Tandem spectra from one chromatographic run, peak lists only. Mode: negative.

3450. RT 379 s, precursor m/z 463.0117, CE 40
59.0139	6
89.8852	3
201.0717	63
202.0788	94
202.9797	4
203.0872	100
217.0044	10

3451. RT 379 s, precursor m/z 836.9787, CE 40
59.0141	4
61.9883	4
141.0173	3
201.0714	59
202.0788	100
203.0873	97
213.2627	3
231.9203	3
246.9826	6
292.9109	3
326.3412	3
371.8888	3
618.0032	3
680.1259	3
716.4011	3

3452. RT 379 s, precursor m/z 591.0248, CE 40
59.0139	17
141.0168	13
184.1244	3
201.0712	60
202.0788	92
203.0873	100
246.9814	6
328.9851	8

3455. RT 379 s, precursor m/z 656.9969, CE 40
59.0140	20
141.0172	25
201.0717	49
202.0788	87
202.9783	3
203.0521	3
203.0872	100
246.9815	30
314.9062	3
328.9847	22
410.9878	11

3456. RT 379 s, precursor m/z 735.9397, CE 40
78.9592	9
134.0480	7
141.0805	3
201.0719	52
202.0788	96
203.0874	100
299.3415	3
333.7108	3
344.8311	3
593.9119	4
619.1132	3

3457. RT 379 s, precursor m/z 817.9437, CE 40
61.9884	7
134.0479	4
201.0713	57
202.0788	99
203.0867	100
219.0835	4
344.8333	4
550.4989	3

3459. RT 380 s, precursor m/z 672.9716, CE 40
59.0138	7
96.8944	3
133.8270	3
141.0176	7
163.0732	3
201.0713	59
202.0788	97
203.0535	4
203.0873	100
219.0807	3
226.1171	3
246.9822	15
328.9861	11
601.0400	3

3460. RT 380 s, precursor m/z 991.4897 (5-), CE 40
53.5389	3
57.1414	3
61.9885	5
84.6238	3
101.1414	3
135.8049	3
201.0715	50
202.0788	89
203.0874	100
243.9292	3
606.9561	3
634.7181	3
982.6921	4
1736.5206	4
1737.1143	4
2427.7319	6
2871.0747	4
2878.1011	3

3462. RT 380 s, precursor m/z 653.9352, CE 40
78.9592	11
134.0479	6
201.0719	52
202.0788	100
203.0519	3
203.0874	92
252.9827	3
322.8448	3
593.9085	5

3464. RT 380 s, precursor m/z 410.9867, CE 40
54.9592	3
59.0139	25
80.0137	3
114.9161	2
141.0173	19
201.0303	3
201.0716	55
202.0788	100
202.9792	5
203.0874	100
246.9807	25

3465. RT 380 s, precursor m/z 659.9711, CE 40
61.9884	12
143.0918	2
143.9915	5
201.0719	48
202.0788	100
203.0279	3
203.0872	92
249.9565	3
331.9607	8

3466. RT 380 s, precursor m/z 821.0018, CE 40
59.0139	3
61.9884	4
129.1156	3
141.0175	8
153.0141	2
201.0718	51
202.0788	83
203.0872	100
246.9819	8
313.2256	3
328.9839	3

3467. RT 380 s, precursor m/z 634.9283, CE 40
78.9593	9
126.0153	3
134.0479	4
141.0005	3
201.0715	59
202.0788	100
202.9798	3
203.0519	4
203.0871	91
211.0008	4
429.9926	5
549.9519	4

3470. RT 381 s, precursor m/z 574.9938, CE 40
59.0139	16
141.0171	19
178.0698	3
179.8884	3
201.0717	44
202.0788	99
203.0873	100
246.9823	21
309.9033	3
328.9856	17

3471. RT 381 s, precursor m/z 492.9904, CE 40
59.0140	14
118.8416	3
141.0176	10
196.0085	3
201.0720	48
202.0788	89
203.0874	100
246.9820	9
328.9858	7
350.2433	3

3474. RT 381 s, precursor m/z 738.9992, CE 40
59.0140	10
61.9884	4
99.9319	3
118.1246	3
141.0171	10
201.0714	59
202.0788	97
203.0874	100
219.0826	5
244.1821	3
246.9817	14
328.9860	9
345.4082	3
360.2692	3
410.9880	7
627.7070	3

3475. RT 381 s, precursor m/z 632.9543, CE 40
55.0741	2
59.0141	11
78.9594	5
141.0172	8
201.0719	45
202.0788	90
203.0503	3
203.0872	100
219.0820	3
222.9385	3
252.8053	2
304.0215	2
312.9724	3

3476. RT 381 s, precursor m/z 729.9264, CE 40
69.0266	3
78.9588	3
134.0475	5
201.0715	58
202.0788	97
203.0874	100
235.2907	4
267.3352	3
606.9227	3

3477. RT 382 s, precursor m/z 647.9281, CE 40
78.9592	6
134.0474	4
201.0716	59
202.0788	86
203.0512	3
203.0869	100
276.1415	3
534.3604	2
587.8964	3
606.9551	3

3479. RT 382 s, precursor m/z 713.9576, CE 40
61.9884	4
78.9591	16
134.0475	13
201.0715	54
202.0788	87
203.0872	100
219.0809	3
344.8338	3
593.9115	10

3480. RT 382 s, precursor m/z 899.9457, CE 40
61.9885	5
67.0330	2
134.0479	5
201.0716	50
202.0788	76
203.0527	3
203.0874	100
219.0823	3
220.0932	3
221.9546	2
778.1845	3

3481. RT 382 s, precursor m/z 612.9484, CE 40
51.0321	3
75.1081	3
78.9595	8
134.0477	4
201.0312	2
201.0715	64
202.0788	93
203.0873	100
219.0818	4
275.8417	3
429.9961	5
549.9517	5
584.7095	3

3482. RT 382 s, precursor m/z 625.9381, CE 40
201.0717	61
202.0788	90
202.1029	4
203.0871	100
209.7535	3
214.8827	4
277.0314	3
316.8323	4
530.9496	3
565.9175	5

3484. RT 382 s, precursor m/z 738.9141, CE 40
59.0141	6
61.9886	3
78.9591	3
141.0175	7
201.0714	62
202.0525	3
202.0788	100
202.9778	3
203.0872	99
219.0823	4
246.9808	13
328.9833	6
410.9872	5
552.6757	2

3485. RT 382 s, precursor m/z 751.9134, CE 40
78.9594	4
134.0475	3
201.0716	51
202.0788	90
202.9780	3
203.0872	100
219.0832	3
606.9414	2

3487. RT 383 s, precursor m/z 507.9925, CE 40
59.0138	8
141.0173	7
201.0715	54
202.0788	88
203.0873	100
203.1224	2

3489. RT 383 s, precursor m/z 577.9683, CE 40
61.9884	6
201.0342	2
201.0713	55
202.0788	88
202.9791	2
203.0524	2
203.0869	100
219.0816	4
249.9560	2
331.9598	4

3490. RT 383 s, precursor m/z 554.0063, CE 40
61.9884	8
143.9919	5
201.0714	53
202.0788	95
202.9766	2
203.0873	100
219.0818	4

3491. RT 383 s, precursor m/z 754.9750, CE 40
59.0140	2
141.0170	3
201.0343	2
201.0715	52
202.0788	92
202.9769	3
203.0873	100
219.0827	3
246.9821	5
328.9857	3
410.9861	2

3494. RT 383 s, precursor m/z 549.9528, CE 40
78.9592	31
96.9700	4
134.0477	10
180.9082	2
201.0715	54
202.0788	96
202.9778	2
203.0534	2
203.0871	100
211.0016	8
219.0812	4
294.9362	2
312.9514	5
346.0562	3
414.8951	2
429.9940	15
531.9438	2

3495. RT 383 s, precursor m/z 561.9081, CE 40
201.0716	56
202.0788	87
202.9788	2
203.0535	2
203.0873	100
219.0819	3
344.8946	2

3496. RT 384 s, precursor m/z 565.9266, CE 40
78.9594	4
150.0965	2
201.0715	59
202.0788	98
202.9781	2
203.0871	100
219.0829	4

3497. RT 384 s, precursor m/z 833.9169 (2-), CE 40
61.9884	2
201.0713	60
202.0788	95
202.1030	4
202.9787	2
203.0872	100
219.0821	3
1409.0695	2

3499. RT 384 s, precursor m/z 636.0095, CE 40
61.9885	7
143.9919	4
201.0717	48
202.0788	94
202.9774	2
203.0870	100
219.0816	3

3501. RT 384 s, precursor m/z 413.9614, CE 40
61.9885	7
201.0715	53
202.0788	95
202.9773	3
203.0872	100
219.0816	3

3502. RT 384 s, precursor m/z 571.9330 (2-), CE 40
78.9592	4
201.0715	52
202.0788	92
202.9778	2
203.0871	100
219.0816	4

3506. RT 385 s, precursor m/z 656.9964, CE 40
56.0325	2
59.0140	14
141.0167	21
165.8915	3
201.0715	53
202.0788	88
203.0871	100
246.0016	3
246.9821	26
267.8347	3
328.9844	18
410.9878	11

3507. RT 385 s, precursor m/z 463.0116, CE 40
59.0139	4
60.9468	3
97.8905	3
102.9543	3
201.0715	56
202.0788	100
202.1028	5
203.0872	99
217.0031	7
219.0848	3
232.7582	3

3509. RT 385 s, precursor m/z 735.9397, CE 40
61.9885	3
69.9657	3
78.9594	10
134.0477	9
201.0715	49
202.0788	94
203.0871	100
219.0826	4
333.1378	3
344.8277	6
346.2142	3
502.4709	2
593.9243	3
606.9240	3

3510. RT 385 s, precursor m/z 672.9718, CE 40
59.0141	9
141.0171	10
201.0716	49
202.0788	95
203.0516	3
203.0872	100
215.1220	2
246.9813	12
300.9897	3
328.9868	8
410.9908	4
454.0907	3

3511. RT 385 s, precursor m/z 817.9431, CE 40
55.8932	2
61.9885	4
78.9591	4
134.0473	5
201.0719	45
202.0788	90
203.0507	4
203.0871	100
233.2404	3

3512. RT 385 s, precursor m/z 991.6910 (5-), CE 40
61.9884	4
82.2958	3
146.9662	2
201.0717	55
202.0788	94
203.0870	100
220.5837	3
695.3574	3
977.8855	3
988.2969	4
1753.3979	4
1800.0297	3
2463.1179	3

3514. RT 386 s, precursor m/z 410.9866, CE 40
54.9675	2
59.0139	25
75.0822	2
104.9567	3
138.8882	2
141.0169	16
182.9902	3
201.0713	45
202.0788	89
203.0871	100
246.9817	21
328.9828	3
368.8737	2
399.3772	3

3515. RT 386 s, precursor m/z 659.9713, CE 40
61.9885	17
143.9923	3
171.1794	3
201.0710	48
202.0788	97
203.0870	100
219.0817	4
244.1469	3
249.9570	3
292.1736	3
331.9591	7
606.9734	4

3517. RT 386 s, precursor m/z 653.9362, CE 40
78.9589	7
103.0394	3
107.8958	3
134.0476	4
187.8918	2
201.0716	52
202.0788	88
202.9785	4
203.0872	100
217.7795	3
458.8607	4
513.7271	3
593.9114	4

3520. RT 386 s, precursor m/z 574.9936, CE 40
59.0139	19
102.8926	3
105.1043	3
141.0170	15
201.0716	57
202.0788	95
203.0874	100
246.9823	22
305.8874	3
328.9860	18

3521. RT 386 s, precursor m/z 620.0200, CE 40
74.9090	3
78.9592	18
134.0475	4
158.9256	7
201.0717	56
202.0788	90
202.9774	3
203.0872	100
272.9570	3
408.0132	4
454.6584	2
620.0240	4

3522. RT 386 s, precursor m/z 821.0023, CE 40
59.0141	5
61.9886	3
135.1503	2
141.0168	6
201.0714	56
202.0788	95
203.0872	100
246.9811	11
328.9836	3
410.9864	7
606.9078	3
623.7744	3

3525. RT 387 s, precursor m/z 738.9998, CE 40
59.0140	10
61.9885	4
78.9588	3
141.0169	14
201.0712	58
202.0788	100
203.0868	100
219.0820	3
246.9819	16
328.9849	8
410.9861	13
538.2725	3
623.3286	3

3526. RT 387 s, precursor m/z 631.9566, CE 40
73.9452	3
78.9591	15
201.0716	55
202.0788	88
203.0871	100
322.8490	3
453.3102	2
571.9326	9

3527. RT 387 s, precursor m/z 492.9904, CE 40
59.0138	12
141.0168	13
191.9377	3
201.0714	62
202.0788	97
203.0869	100
246.9818	17
273.7328	3
328.9854	7

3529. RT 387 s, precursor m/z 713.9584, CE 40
78.9592	8
134.0475	3
201.0191	3
201.0719	47
202.0788	94
203.0871	100
219.0814	3
471.5615	3
593.9180	4

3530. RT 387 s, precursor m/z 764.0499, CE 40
78.9593	4
119.0911	2
201.0716	51
202.0788	95
203.0519	3
203.0870	100
321.1715	3
380.1250	2
641.9966	3

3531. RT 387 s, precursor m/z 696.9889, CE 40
59.0138	3
110.8958	2
141.0874	2
201.0715	42
202.0788	88
203.0871	100
217.0083	3
246.9807	4
328.9807	3
347.7441	3

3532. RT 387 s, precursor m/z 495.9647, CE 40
61.9885	11
201.0713	57
201.0928	5
202.0788	91
202.9783	3
203.0871	100
329.3041	3
331.9593	3
376.2565	3

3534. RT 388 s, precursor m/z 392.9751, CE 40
61.9885	7
110.9049	3
113.8932	3
146.9661	6
192.1777	2
201.0715	45
202.0788	96
203.0870	100
220.0849	2
278.7748	3
278.8716	5
392.9773	3

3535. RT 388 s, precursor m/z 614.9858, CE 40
59.0141	5
105.0409	3
141.0174	5
201.0716	59
202.0788	92
203.0877	100

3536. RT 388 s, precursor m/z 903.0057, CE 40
61.9884	5
201.0714	53
202.0584	2
202.0788	90
202.1027	5
203.0517	3
203.0870	100
246.9813	6
291.0985	3
410.9924	3
460.6985	3
622.0881	3

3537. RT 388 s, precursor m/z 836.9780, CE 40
59.0140	4
61.9885	4
141.0172	4
201.0717	67
202.0531	4
202.0788	100
202.9789	3
203.0874	98
219.0845	3
246.9828	8
328.9824	4

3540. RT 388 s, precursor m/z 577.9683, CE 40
61.9882	14
115.9541	3
143.9922	4
201.0713	59
202.0788	96
203.0872	100
249.9559	3
331.9598	9
486.7362	3
513.8935	3
530.6578	3

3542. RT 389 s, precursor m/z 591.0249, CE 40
59.0141	11
141.0169	14
201.0714	49
201.0930	5
202.0788	92
202.9776	3
203.0871	100
246.9817	6
328.9820	6
382.4574	3

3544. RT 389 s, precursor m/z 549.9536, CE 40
78.9590	14
96.9702	2
125.1480	2
134.0473	4
150.0233	3
174.9805	3
201.0717	54
202.0788	97
202.9790	2
203.0530	3
203.0874	100
211.0015	4
302.2599	3
429.9919	6

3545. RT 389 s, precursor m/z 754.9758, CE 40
59.0140	7
81.9927	2
133.0704	2
141.0175	6
201.0720	55
202.0788	91
203.0874	100
246.9829	9
328.9865	5
410.9859	4
525.0286	3
547.7794	2

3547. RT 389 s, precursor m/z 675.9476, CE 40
54.9252	2
61.9886	9
62.9464	2
201.0717	50
202.0788	78
203.0872	100
226.1544	2
249.9575	3
331.9589	4
545.9404	2

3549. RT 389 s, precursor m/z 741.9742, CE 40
61.9886	8
201.0717	55
202.0788	100
203.0520	3
203.0875	96
219.0838	5
249.9575	3
331.9602	3
578.7365	3
606.9415	3

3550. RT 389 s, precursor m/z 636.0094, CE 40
61.9886	9
109.8899	2
116.8357	3
143.9926	5
201.0720	52
202.0788	85
203.0524	4
203.0612	4
203.0872	100
219.0829	3

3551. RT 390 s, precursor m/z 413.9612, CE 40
57.0007	2
61.9886	10
201.0716	51
202.0253	3
202.0788	83
203.0870	100
219.0825	4
270.2757	3

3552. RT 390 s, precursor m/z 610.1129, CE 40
61.9886	4
201.0716	53
202.0788	100
203.0512	3
203.0874	88
223.8464	3
259.1678	3
360.7948	3
501.7659	2

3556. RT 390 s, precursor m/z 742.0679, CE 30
54.0667	2
57.0326	2
61.9885	5
62.8942	3
62.9288	3
64.9409	3
201.0712	57
202.0788	94
203.0872	100
249.9555	5
331.9598	5
531.0126	3

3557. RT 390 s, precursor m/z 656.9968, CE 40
59.0140	19
138.0016	3
141.0174	21
201.0714	55
202.0788	94
203.0872	100
246.9812	29
327.9296	3
328.9848	22
376.3091	3
410.9868	11

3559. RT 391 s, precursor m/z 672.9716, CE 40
59.0139	7
66.9622	3
98.8913	2
141.0173	8
201.0716	58
202.0788	90
203.0873	100
219.0811	3
246.9823	11
328.9843	8
410.9860	5

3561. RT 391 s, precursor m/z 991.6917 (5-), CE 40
53.0249	3
61.9884	3
82.3738	3
90.3741	3
100.7259	3
110.8675	3
114.6858	3
115.6814	3
174.3955	3
191.0480	3
201.0716	56
202.0788	100
203.0873	97
215.7595	3
272.6948	3
320.0276	3
2427.7175	4
2862.5388	4

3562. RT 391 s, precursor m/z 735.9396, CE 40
201.0714	65
202.0788	92
203.0870	100
219.0835	3
236.1197	3

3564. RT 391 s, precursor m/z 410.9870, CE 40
59.0139	30
141.0170	22
177.0205	3
201.0715	61
202.0788	100
203.0874	91
246.9817	26
328.9860	4

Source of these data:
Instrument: Thermo Orbitrap Exploris 120
Run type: pooled QC
Method: QC scan range m/z 390-1050
Sample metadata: material: Colon; chromatography: HILIC; Atlantis Premier BEH Z-HILIC Column (2.1 × 100 mm, 1.7 μm)
Study: Untargeted metabolomics of the colon tissues from TIGARf/f mice and TIGARf/fVil1-Cre mice
Repository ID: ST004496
